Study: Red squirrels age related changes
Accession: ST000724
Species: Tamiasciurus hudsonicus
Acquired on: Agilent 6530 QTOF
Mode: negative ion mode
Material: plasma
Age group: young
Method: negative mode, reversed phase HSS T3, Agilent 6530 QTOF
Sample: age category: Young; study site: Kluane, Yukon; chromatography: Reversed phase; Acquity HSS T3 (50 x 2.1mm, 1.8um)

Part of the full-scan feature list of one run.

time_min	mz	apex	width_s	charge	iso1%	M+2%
0.47	197.808	2.9e3	3	-	-	-
0.47	195.810	2.8e3	2	-	-	-
0.48	160.841	1.1e4	3	-	-	-
0.48	162.839	1.1e4	3	-	-	-
0.48	164.835	2.9e3	3	-	-	-
0.50	254.899	3.1e3	3	-	-	-
0.50	278.909	2.8e3	3	-	-	-
0.50	170.871	2.5e3	4	-	-	-
0.51	388.938	1.2e4	3	1	30	-
0.51	148.949	1.2e4	3	-	-	-
0.51	288.936	1.2e4	3	1	22	-
0.51	387.940	1.2e4	2	-	-	-
0.51	402.917	8.1e3	3	1	35	-
0.51	500.918	6.4e3	4	-	-	-
0.51	150.946	5.5e3	4	1	10	-
0.51	376.910	5.1e3	3	1	40	-
0.51	322.941	4.9e3	2	1	35	39
0.51	390.928	4.2e3	3	-	-	-
0.51	501.921	3.8e3	2	-	-	-
0.51	246.959	3.5e3	3	-	-	-
0.51	516.896	3.3e3	3	-	-	-
0.51	265.928	3.1e3	3	-	-	-
0.51	244.964	3.1e3	3	-	-	-
0.51	252.902	2.7e3	3	-	-	-
0.51	266.926	2.6e3	3	-	-	-
0.51	304.912	2.4e3	3	-	-	-
0.51	276.955	2.3e3	2	-	-	-
0.51	503.918	2.3e3	2	-	-	-
0.51	490.892	2.2e3	3	-	-	-
0.51	418.893	1.9e3	2	-	-	-
0.52	114.989	1.1e4	4	1	15	18
0.52	454.927	4.6e3	5	-	-	-
0.52	426.931	2.9e3	2	-	-	-
0.52	456.926	2.0e3	2	-	-	-
0.52	472.917	2.0e3	3	-	-	-
0.52	340.946	1.1e4	3	1	36	34
0.52	544.910	9.6e3	2	-	-	-
0.52	522.915	4.9e3	3	-	-	-
0.52	477.923	4.5e3	2	-	-	-
0.52	352.912	4.0e3	4	-	-	-
0.52	242.943	3.1e3	3	-	-	-
0.52	356.924	3.0e3	2	-	-	-
0.52	218.934	2.2e3	3	-	-	-
0.53	514.893	4.0e3	2	-	-	-
0.53	614.898	3.2e3	3	-	-	-
0.53	446.904	3.2e3	2	-	-	-
0.53	682.884	2.8e3	2	-	-	-
0.53	560.884	2.1e3	3	-	-	-
0.54	590.902	4.4e3	3	-	-	-
0.54	816.860	3.7e3	2	-	-	-
0.54	703.880	3.7e3	2	-	-	-
0.54	582.880	3.6e3	2	-	-	-
0.54	636.892	3.5e3	2	-	-	-
0.54	884.846	3.3e3	2	-	-	-
0.54	718.854	3.1e3	2	-	-	-
0.54	854.834	2.3e3	2	-	-	-
0.55	604.873	8.7e3	2	-	-	-
0.55	468.897	6.5e3	2	-	-	-
0.55	536.885	6.5e3	3	-	-	-
0.57	510.881	1.4e4	2	-	-	-
0.57	96.959	9.9e3	2	-	-	-
0.57	646.855	8.1e3	2	-	-	-
0.57	512.880	4.9e3	3	-	-	-
0.57	580.862	4.3e3	4	-	-	-
0.57	170.944	1.4e4	2	-	-	-
0.57	230.900	1.3e4	2	-	-	-
0.57	240.928	1.1e4	3	-	-	-
0.57	354.851	1.0e4	2	-	-	-
0.57	424.834	7.5e3	2	-	-	-
0.57	172.941	4.5e3	2	-	-	-
0.58	220.871	1.4e4	3	-	-	-
0.58	344.821	7.7e3	3	-	-	-
0.58	462.735	5.9e3	3	-	-	-
0.58	464.732	5.8e3	3	-	-	-
0.58	96.922	4.5e3	3	-	-	-
0.58	406.775	4.3e3	3	-	-	-
0.58	402.779	4.1e3	3	-	-	-
0.58	460.737	3.9e3	3	-	-	-
0.58	282.823	3.3e3	3	-	-	-
0.59	152.883	1.4e4	3	-	-	-
0.59	210.842	1.3e4	3	-	-	-
0.59	336.789	1.1e4	3	-	-	-
0.59	326.760	9.3e3	3	-	-	-
0.59	208.845	9.1e3	3	-	-	-
0.59	272.795	7.3e3	3	-	-	-
0.59	328.756	6.9e3	2	-	-	-
0.59	334.792	6.7e3	3	-	-	-
0.59	338.786	6.3e3	3	-	-	-
0.59	452.707	6.0e3	3	-	-	-
0.59	454.704	6.0e3	3	-	-	-
0.59	570.622	5.9e3	3	-	-	-
0.59	512.662	5.2e3	2	-	-	-
0.59	212.839	5.2e3	3	-	-	-
0.59	154.881	5.1e3	3	-	-	-
0.59	568.624	5.0e3	2	-	-	-
0.59	394.747	5.0e3	3	-	-	-
0.59	522.691	4.6e3	3	-	-	-
0.59	324.763	4.5e3	2	-	-	-
0.59	396.745	4.1e3	3	-	-	-
0.59	510.665	4.1e3	3	-	-	-
0.59	582.646	3.9e3	3	-	-	-
0.59	560.593	3.8e3	2	-	-	-
0.59	802.458	3.7e3	4	-	-	-
0.59	330.754	3.3e3	2	-	-	-
0.59	456.700	3.2e3	3	-	-	-
0.59	444.674	3.2e3	2	-	-	-
0.59	502.634	2.9e3	2	-	-	-
0.59	794.430	2.8e3	2	-	-	-
0.59	628.586	2.7e3	2	-	-	-
0.59	558.594	2.7e3	2	-	-	-
0.59	442.677	2.5e3	2	-	-	-
0.59	500.635	2.5e3	2	-	-	-
0.59	796.423	2.4e3	2	-	-	-
0.59	508.665	2.0e3	2	-	-	-
0.60	154.062	7.6e3	2	-	-	-
0.60	124.007	3.7e3	2	-	-	-
0.62	131.039	2.8e3	4	-	-	-
0.63	61.957	1.2e4	3	-	-	-
0.63	123.968	9.6e3	2	-	-	-
0.63	260.939	9.2e3	3	-	-	-
0.63	354.110	5.4e3	2	-	-	-
0.63	796.403	4.8e3	3	-	-	-
0.63	124.954	4.1e3	2	-	-	-
0.63	506.593	2.4e3	3	-	-	-
0.64	266.761	1.4e4	3	-	-	-
0.64	195.008	1.3e4	4	-	-	-
0.64	326.718	1.1e4	3	-	-	-
0.64	328.715	9.0e3	3	-	-	-
0.64	162.984	8.1e3	3	-	-	-
0.64	210.023	7.2e3	3	-	-	-
0.64	384.679	6.8e3	3	-	-	-
0.64	444.637	6.5e3	3	-	-	-
0.64	560.560	6.4e3	3	-	-	-
0.64	562.557	6.1e3	3	-	-	-
0.64	164.998	6.0e3	6	-	-	-
0.64	442.639	6.0e3	3	-	-	-
0.64	386.675	5.8e3	3	-	-	-
0.64	324.721	5.6e3	3	-	-	-
0.64	292.028	5.4e3	4	-	-	-
0.64	794.408	5.1e3	3	-	-	-
0.64	500.600	4.7e3	3	-	-	-
0.64	272.752	4.7e3	3	-	-	-
0.64	367.065	4.4e3	3	-	-	-
0.64	558.562	4.2e3	3	-	-	-
0.64	152.007	4.1e3	3	-	-	-
0.64	504.595	4.1e3	3	-	-	-
0.64	446.633	4.1e3	3	-	-	-
0.64	382.681	3.1e3	3	-	-	-
0.64	232.004	2.8e3	4	-	-	-
0.64	212.016	2.6e3	3	-	-	-
0.65	152.843	1.4e4	6	-	-	-
0.65	208.802	1.0e4	4	-	-	-
0.65	212.798	6.8e3	5	-	-	-
0.65	154.840	5.2e3	6	-	-	-
0.65	126.866	2.0e3	5	-	-	-
0.67	955.972	1.1e4	9	-	-	-
0.67	130.022	8.5e3	3	-	-	-
0.67	148.021	2.9e3	4	-	-	-
0.67	447.029	1.0e4	3	1	18	-
0.67	477.111	9.1e3	4	-	-	-
0.67	258.018	7.0e3	3	-	-	-
0.67	371.079	6.4e3	2	-	-	-
0.67	469.009	5.0e3	3	-	-	-
0.67	131.991	4.2e3	3	-	-	-
0.67	160.966	4.1e3	5	-	-	-
0.67	354.008	2.7e3	3	-	-	-
0.67	116.982	2.3e3	3	-	-	-
0.67	463.879	2.1e3	3	-	-	-
0.67	584.936	2.0e3	4	-	-	-
0.67	74.975	2.0e3	5	-	-	-
0.67	88.005	2.0e3	5	-	-	-
0.68	149.005	1.4e4	4	-	-	-
0.68	198.995	1.4e4	3	1	7	-
0.68	228.038	1.2e4	3	-	-	-
0.68	285.999	1.2e4	3	-	-	-
0.68	492.968	1.1e4	3	-	-	-
0.68	494.966	1.1e4	3	1	19	36
0.68	190.930	1.1e4	2	-	-	-
0.68	266.012	9.8e3	3	-	-	-
0.68	243.018	9.8e3	3	-	-	-
0.68	173.051	9.6e3	3	-	-	-
0.68	343.957	8.9e3	3	-	-	-
0.68	256.939	8.7e3	3	-	-	-
0.68	552.928	6.8e3	3	-	-	-
0.68	345.956	6.0e3	3	-	-	-
0.68	403.916	5.5e3	2	-	-	-
0.68	401.919	5.5e3	3	-	-	-
0.68	287.995	5.5e3	3	-	-	-
0.68	533.139	4.5e3	3	-	-	-
0.68	162.798	4.4e3	3	-	-	-
0.68	701.169	4.3e3	3	1	37	38
0.68	628.127	4.3e3	3	-	-	-
0.68	168.969	4.2e3	3	-	-	-
0.68	102.967	4.1e3	4	-	-	-
0.68	686.089	3.1e3	2	-	-	-
0.68	610.891	2.9e3	3	-	-	-
0.68	459.881	2.8e3	2	-	-	-
0.68	606.143	2.5e3	2	-	-	-
0.68	355.045	2.5e3	3	-	-	-
0.68	228.922	2.2e3	2	-	-	-
0.68	114.016	2.2e3	3	-	-	-
0.68	519.839	2.1e3	2	-	-	-
0.68	405.915	2.1e3	2	-	-	-
0.68	759.135	2.0e3	3	-	-	-
0.68	259.967	1.9e3	3	-	-	-
0.69	285.040	7.9e3	3	-	-	-
0.69	226.927	7.1e3	4	-	-	-
0.69	324.051	6.5e3	3	-	-	-
0.69	550.932	5.8e3	3	-	-	-
0.69	160.800	4.9e3	3	-	-	-
0.69	125.980	4.7e3	3	-	-	-
0.69	176.998	4.5e3	3	-	-	-
0.69	160.019	3.8e3	3	-	-	-
0.69	273.029	3.7e3	3	-	-	-
0.69	554.926	3.6e3	3	-	-	-
0.69	461.877	3.2e3	2	-	-	-
0.69	232.994	2.9e3	4	-	-	-
0.69	611.114	2.7e3	3	-	-	-
0.69	126.998	2.7e3	3	-	-	-
0.69	633.096	2.3e3	3	-	-	-
0.69	201.945	2.3e3	3	-	-	-
0.69	655.073	1.9e3	2	-	-	-
0.70	116.030	7.8e3	2	-	-	-
0.70	956.976	2.5e3	9	-	-	-
0.70	205.023	1.9e3	3	-	-	-
0.72	957.971	4.0e3	9	1	31	-
0.72	616.982	5.1e3	3	-	-	-
0.72	613.056	3.0e3	3	-	-	-
0.72	625.007	2.7e3	4	-	-	-
0.72	656.080	2.3e3	3	-	-	-
0.72	450.968	2.0e3	4	-	-	-
0.73	684.968	1.2e4	3	1	24	-
0.73	898.988	7.0e3	3	1	31	-
0.73	634.993	3.9e3	3	-	-	-
0.73	920.973	3.5e3	2	-	-	-
0.73	892.989	3.1e3	3	-	-	-
0.73	870.098	2.7e3	3	-	-	-
0.73	664.986	2.7e3	2	-	-	-
0.73	769.115	2.2e3	3	-	-	-
0.73	349.013	2.1e3	2	-	-	-
0.73	351.835	2.0e3	2	-	-	-
0.73	942.957	2.0e3	3	-	-	-
0.74	833.038	7.0e3	2	-	-	-
0.74	621.024	6.2e3	2	-	-	-
0.74	782.941	5.6e3	3	-	-	-
0.74	974.977	3.9e3	2	-	-	-
0.75	760.961	9.5e3	3	-	-	-
0.75	738.976	5.7e3	3	-	-	-
0.75	538.969	2.5e3	3	-	-	-
0.75	982.991	2.5e3	10	-	-	-
0.76	590.906	2.8e3	5	-	-	-
0.76	560.951	1.9e3	4	-	-	-
0.77	119.035	1.2e4	4	-	-	-
0.77	377.085	9.1e3	3	-	-	-
0.77	161.046	6.4e3	4	-	-	-
0.77	224.972	6.3e3	4	1	12	44
0.77	379.089	4.8e3	4	-	-	-
0.77	152.884	4.4e3	3	-	-	-
0.77	160.842	4.1e3	3	-	-	-
0.77	204.985	4.0e3	2	-	-	-
0.77	160.060	3.9e3	3	-	-	-
0.77	164.949	2.7e3	3	-	-	-
0.78	225.061	1.3e4	3	1	10	-
0.78	92.929	1.0e4	4	-	-	-
0.78	96.960	7.5e3	4	-	-	-
0.78	94.925	6.6e3	4	-	-	-
0.78	218.035	5.4e3	3	-	-	-
0.78	144.967	4.2e3	4	-	-	-
0.78	268.801	3.9e3	3	-	-	-
0.78	162.839	3.4e3	4	-	-	-
0.78	149.043	3.3e3	4	-	-	-
0.78	273.074	3.0e3	4	-	-	-
0.78	266.805	2.5e3	3	-	-	-
0.78	210.842	2.5e3	3	-	-	-
0.78	270.801	2.4e3	3	-	-	-
0.78	390.986	1.9e3	3	-	-	-
0.79	154.918	6.3e3	4	-	-	-
0.79	165.040	3.6e3	4	-	-	-
0.79	234.859	3.4e3	4	-	-	-
0.79	236.857	2.3e3	4	-	-	-
0.80	207.051	8.6e3	4	-	-	-
0.80	212.954	2.9e3	4	-	-	-
0.80	156.915	2.4e3	4	-	-	-
0.80	195.049	2.0e3	4	-	-	-
0.80	159.030	2.0e3	4	-	-	-
0.81	213.889	5.8e3	3	-	-	-
0.81	215.886	3.5e3	3	-	-	-
0.81	216.909	2.1e3	4	-	-	-
0.81	143.034	2.0e3	4	-	-	-
0.81	103.004	2.0e3	4	-	-	-
0.82	115.004	6.5e3	4	-	-	-
0.82	166.018	6.5e3	4	-	-	-
0.82	252.963	4.4e3	4	-	-	-
0.82	288.915	4.4e3	3	-	-	-
0.82	163.058	2.5e3	4	-	-	-
0.82	258.997	1.2e4	2	-	-	-
0.82	105.020	7.4e3	4	-	-	-
0.82	193.069	6.0e3	3	-	-	-
0.82	256.982	3.4e3	3	-	-	-
0.82	171.009	2.3e3	3	-	-	-
0.85	148.940	1.3e4	3	-	-	-
0.85	161.004	3.5e3	3	-	-	-
0.86	96.924	6.8e3	4	-	-	-
0.86	154.878	3.7e3	3	-	-	-
0.88	131.041	4.2e3	3	-	-	-
0.89	92.928	3.8e3	5	-	-	-
0.89	285.065	3.4e3	4	-	-	-
0.89	203.049	3.0e3	5	-	-	-
0.90	154.918	7.1e3	5	-	-	-
0.90	207.050	5.2e3	5	-	-	-
0.90	254.031	2.6e3	2	-	-	-
0.90	94.926	2.3e3	5	-	-	-
0.90	68.996	2.0e3	5	-	-	-
0.90	206.944	2.0e3	5	-	-	-
0.91	112.986	1.0e4	7	-	-	-
0.91	273.074	7.5e3	5	-	-	-
0.91	116.070	7.4e3	5	-	-	-
0.91	275.072	2.8e3	3	-	-	-
0.91	169.019	2.5e3	5	-	-	-
0.91	234.861	2.3e3	5	-	-	-
0.92	216.910	5.2e3	5	-	-	-
0.92	160.842	3.0e3	5	-	-	-
0.92	156.916	2.9e3	5	-	-	-
0.92	162.839	2.9e3	5	-	-	-
0.92	351.058	2.7e3	5	-	-	-
0.92	308.932	2.3e3	4	-	-	-
0.92	238.040	2.0e3	4	-	-	-
0.92	281.043	1.1e4	5	1	14	-
0.92	202.975	8.1e3	5	-	-	-
0.92	171.026	3.2e3	3	-	-	-
0.92	177.042	3.0e3	5	-	-	-
0.93	116.035	1.4e4	4	1	8	-
0.93	225.061	9.9e3	5	-	-	-
0.93	197.021	2.3e3	5	-	-	-
0.93	74.026	2.1e3	4	-	-	-
0.93	195.811	2.0e3	5	-	-	-
0.94	180.066	1.1e4	3	-	-	-
0.94	157.014	9.5e3	5	-	-	-
0.94	148.043	6.1e3	4	-	-	-
0.94	129.023	5.4e3	3	-	-	-
0.94	159.030	5.4e3	4	-	-	-
0.94	213.889	2.8e3	5	-	-	-
0.94	197.808	2.7e3	5	-	-	-
0.94	341.029	2.7e3	4	-	-	-
0.95	161.046	5.8e3	5	-	-	-
0.95	158.045	2.1e3	5	-	-	-
0.95	310.968	1.9e3	5	-	-	-
0.97	118.997	7.0e3	5	-	-	-
0.97	320.958	4.3e3	3	-	-	-
0.97	240.004	3.0e3	2	-	-	-
0.97	237.990	2.7e3	3	-	-	-
0.98	186.003	8.8e3	3	-	-	-
0.98	220.971	2.1e3	3	-	-	-
0.98	349.999	1.9e3	3	-	-	-
0.99	126.960	1.1e4	5	-	-	-
0.99	156.973	1.0e4	5	-	-	-
0.99	313.009	7.2e3	5	-	-	-
0.99	333.052	5.7e3	5	1	25	-
0.99	128.983	4.7e3	3	-	-	-
0.99	262.996	4.3e3	5	-	-	-
0.99	444.960	3.6e3	3	-	-	-
0.99	292.040	3.2e3	4	-	-	-
0.99	299.976	2.5e3	5	-	-	-
0.99	241.009	2.2e3	3	-	-	-
0.99	404.053	2.0e3	3	-	-	-
1.00	180.024	1.0e4	5	1	17	-
1.00	225.017	8.9e3	5	1	12	-
1.00	161.006	5.2e3	5	-	-	-
1.00	148.003	4.6e3	5	-	-	-
1.00	69.002	2.0e3	5	-	-	-
1.00	217.935	1.9e3	5	-	-	-
1.01	146.988	1.3e4	4	-	-	-
1.01	286.930	8.7e3	4	-	-	-
1.01	416.021	2.0e3	4	-	-	-
1.02	500.946	2.8e3	4	-	-	-
1.02	354.897	2.1e3	4	-	-	-
1.04	855.025	2.5e3	3	1	33	-
1.06	101.024	9.8e3	3	1	7	-
1.06	216.909	8.2e3	13	-	-	-
1.06	525.981	2.9e3	2	-	-	-
1.06	666.911	2.9e3	3	-	-	-
1.06	428.015	2.6e3	2	-	-	-
1.07	213.002	6.1e3	3	-	-	-
1.07	169.045	6.0e3	3	-	-	-
1.07	150.932	2.2e3	3	-	-	-
1.07	332.952	1.1e4	4	-	-	-
1.07	270.963	7.7e3	3	-	-	-
1.07	146.982	7.4e3	14	-	-	-
1.07	118.941	3.2e3	4	-	-	-
1.07	354.933	3.0e3	4	1	26	-
1.07	114.999	2.7e3	3	-	-	-
1.08	129.020	7.3e3	8	-	-	-
1.08	452.902	2.5e3	5	-	-	-
1.08	272.959	2.4e3	5	-	-	-
1.08	145.014	1.9e3	24	-	-	-
1.10	331.028	6.6e3	4	-	-	-
1.10	353.011	1.9e3	5	-	-	-
1.11	147.029	1.2e4	8	-	-	-
1.11	229.033	6.4e3	5	-	-	-
1.11	119.035	5.1e3	48	-	-	-
